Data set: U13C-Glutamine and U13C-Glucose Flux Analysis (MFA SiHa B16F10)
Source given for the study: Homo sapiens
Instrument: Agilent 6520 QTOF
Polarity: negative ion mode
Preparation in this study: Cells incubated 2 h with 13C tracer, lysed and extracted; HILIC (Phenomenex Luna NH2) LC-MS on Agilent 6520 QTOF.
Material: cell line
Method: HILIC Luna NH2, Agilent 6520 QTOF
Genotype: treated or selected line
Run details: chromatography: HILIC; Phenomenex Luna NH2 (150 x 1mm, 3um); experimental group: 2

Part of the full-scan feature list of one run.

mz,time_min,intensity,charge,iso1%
245.043,11.75,6.6e3,-,-
305.023,11.87,1.1e4,1,12
410.987,11.87,6.5e3,1,15
254.960,11.87,6.4e3,-,-
195.051,11.87,3.7e3,-,-
223.020,11.89,7.7e3,-,-
201.070,11.89,3.8e3,-,-
345.015,11.92,8.2e3,-,-
387.025,11.92,7.5e3,1,20
141.017,11.94,1.2e5,1,6
59.015,11.94,2.7e4,-,-
263.011,11.95,4.0e3,-,-
440.932,11.95,3.4e3,-,-
358.943,11.97,5.1e3,-,-
368.976,11.97,3.8e3,-,-
151.026,12.02,7.1e3,-,-
328.984,12.04,8.8e3,-,-
286.973,12.05,3.9e3,-,-
176.983,12.09,2.0e4,-,-
246.981,12.12,1.0e4,-,-
204.970,12.37,3.9e3,-,-
173.104,12.42,4.8e3,-,-
198.964,12.65,5.2e3,1,10
228.931,12.79,4.4e3,-,-
294.903,12.94,5.2e3,-,-
188.939,13.02,1.1e4,-,-
167.021,13.12,3.3e3,-,-
333.060,13.27,3.5e3,-,-
194.939,13.30,6.5e3,-,-
156.953,13.32,5.0e3,-,-
134.973,13.35,3.2e3,-,-
116.963,13.40,7.8e3,-,-
145.098,13.47,8.9e3,-,-
154.012,13.52,7.8e3,-,-
157.022,13.52,4.0e3,-,-
156.018,13.52,3.4e3,-,-
134.037,13.55,1.3e4,-,-
132.031,13.57,2.8e4,-,-
135.040,13.57,1.3e4,-,-
133.035,13.57,7.9e3,-,-
136.044,13.59,4.5e3,-,-
172.041,13.65,5.3e3,-,-
319.095,13.67,4.7e3,-,-
146.046,13.69,8.6e4,-,-
147.049,13.69,2.3e4,-,-
128.035,13.69,1.1e4,-,-
320.097,13.69,4.1e3,-,-
131.045,13.69,3.9e3,-,-
208.020,13.69,3.3e3,-,-
148.053,13.70,5.7e4,-,-
149.056,13.70,3.3e4,-,-
150.059,13.70,2.4e4,-,-
151.063,13.70,1.4e4,-,-
170.034,13.70,1.2e4,-,-
317.088,13.70,6.4e3,-,-
130.042,13.70,6.3e3,-,-
171.038,13.70,6.2e3,-,-
169.031,13.70,4.7e3,-,-
318.091,13.70,4.6e3,-,-
315.082,13.70,4.4e3,-,-
168.028,13.72,1.7e4,-,-
133.040,13.72,3.3e3,-,-
339.070,13.72,3.2e3,-,-
173.042,13.75,3.4e3,-,-
545.070,13.95,8.3e3,-,-
550.087,13.97,3.8e3,1,16
540.052,13.99,4.8e3,-,-
567.051,14.02,3.3e3,-,-
667.118,14.04,5.0e3,1,34
662.101,14.04,3.4e3,1,33
122.968,14.05,5.0e3,-,-
174.955,14.42,5.5e3,-,-
244.059,14.57,1.1e4,-,-
644.178,14.57,3.8e3,1,24
280.039,14.57,3.5e3,-,-
182.059,14.59,1.9e4,1,8
96.970,14.59,1.8e4,-,-
278.046,14.59,1.7e4,-,-
122.984,14.59,9.3e3,-,-
78.960,14.59,8.7e3,-,-
167.035,14.59,5.0e3,-,-
168.043,14.60,4.2e4,-,-
242.080,14.60,3.6e4,1,9
461.112,14.60,6.0e3,1,22
152.012,14.60,3.6e3,-,-
521.078,14.62,7.1e3,1,26
95.963,14.62,4.5e3,-,-
483.094,14.62,4.4e3,1,20
123.993,14.64,3.8e3,-,-
275.124,14.65,1.2e4,1,26
356.024,14.65,5.4e3,-,-
288.911,14.84,3.3e3,-,-
286.912,14.97,6.8e3,-,-
233.924,14.97,3.7e3,-,-
208.934,15.00,5.2e3,-,-
263.006,15.19,1.0e4,-,-
311.092,15.20,2.9e4,-,-
310.089,15.22,5.2e4,-,-
274.095,15.22,6.7e3,-,-
344.032,15.22,4.4e3,-,-
332.071,15.22,3.2e3,-,-
309.087,15.24,7.0e4,-,-
328.059,15.24,1.6e4,1,29
272.089,15.24,1.2e4,1,30
306.077,15.25,2.9e5,1,26
308.083,15.25,1.5e5,-,-
275.102,15.25,4.1e3,-,-
143.047,15.27,6.1e3,1,10
312.092,15.27,5.4e3,-,-
330.065,15.29,8.5e3,-,-
331.068,15.29,4.2e3,-,-
514.216,15.34,3.8e3,2,50
526.165,15.37,5.7e4,1,31
295.044,15.37,5.1e3,-,-
353.049,15.47,1.8e5,1,21
604.995,15.47,4.0e3,-,-
267.092,15.50,3.3e3,-,-
248.973,15.52,6.0e3,-,-
454.111,15.52,5.4e3,1,26
307.110,15.57,1.1e5,-,-
229.135,15.57,1.6e4,1,21
603.044,15.57,5.3e3,1,36
245.114,15.57,4.9e3,-,-
328.115,15.59,4.5e4,-,-
507.056,15.59,9.4e3,1,35
329.114,15.59,7.4e3,-,-
333.091,15.59,5.8e3,-,-
289.101,15.64,2.0e4,1,21
203.068,15.64,3.6e3,1,22
119.036,15.65,2.6e4,1,6
1040.037,15.65,7.4e3,1,26
188.056,15.65,6.8e3,-,-
190.062,15.67,4.3e3,-,-
189.055,15.69,3.9e3,-,-
174.041,15.77,1.1e5,-,-
176.048,15.77,6.2e4,-,-
177.051,15.77,3.6e4,-,-
178.054,15.77,2.4e4,-,-
131.055,15.77,5.0e3,-,-
180.061,15.77,4.7e3,-,-
130.052,15.79,1.7e4,-,-
179.058,15.79,1.6e4,-,-
132.058,15.79,1.0e4,-,-
133.060,15.80,5.4e3,-,-
161.046,15.80,3.4e3,1,17
210.029,15.85,6.3e3,1,12
668.102,15.92,4.7e3,1,29
545.071,15.94,3.7e3,1,23
136.026,15.97,2.1e4,-,-
115.006,15.97,9.1e3,-,-
117.016,15.99,6.8e3,-,-
133.016,16.00,3.3e4,-,-
118.017,16.00,5.8e3,-,-
805.985,16.02,2.1e4,-,-
135.022,16.02,1.7e4,-,-
1040.039,16.02,8.3e3,1,30
118.015,16.02,5.3e3,-,-
134.020,16.04,8.6e3,-,-
137.029,16.04,7.5e3,-,-
309.080,16.05,4.5e3,-,-
236.990,16.07,1.0e4,-,-
317.977,16.07,3.9e3,-,-
316.974,16.07,3.9e3,-,-
240.000,16.09,6.8e3,-,-
305.045,16.09,4.2e3,-,-
237.994,16.09,4.0e3,-,-
611.091,16.10,2.2e4,-,-
238.996,16.10,6.8e3,-,-
610.087,16.10,5.8e3,-,-
617.111,16.12,1.6e4,1,57
614.100,16.12,1.4e4,1,41
616.108,16.12,7.4e3,-,-
609.078,16.12,4.5e3,-,-
612.094,16.14,2.0e4,-,-
606.074,16.14,1.7e4,1,28
619.118,16.14,1.2e4,1,52
573.075,16.15,8.9e3,-,-
314.967,16.15,5.2e3,-,-
613.098,16.17,1.4e4,-,-
575.082,16.17,1.1e4,-,-
425.080,16.17,8.1e3,1,33
333.092,16.17,5.3e3,-,-
576.085,16.19,3.0e4,1,46
571.068,16.19,2.2e4,1,33
578.091,16.19,1.4e4,1,50
574.079,16.19,8.1e3,-,-
570.067,16.19,6.0e3,-,-
255.114,16.20,5.3e3,1,20
427.086,16.20,4.5e3,-,-
598.066,16.20,3.8e3,-,-
216.981,16.25,4.8e3,-,-
334.864,16.27,4.1e3,-,-
96.963,16.29,4.9e3,-,-
252.914,16.30,1.7e4,-,-
174.949,16.30,8.6e3,-,-
274.892,16.30,5.4e3,-,-
254.909,16.32,3.3e3,-,-
348.904,16.34,5.0e3,1,20
330.890,16.35,3.9e3,1,25
288.950,16.37,1.4e4,1,17
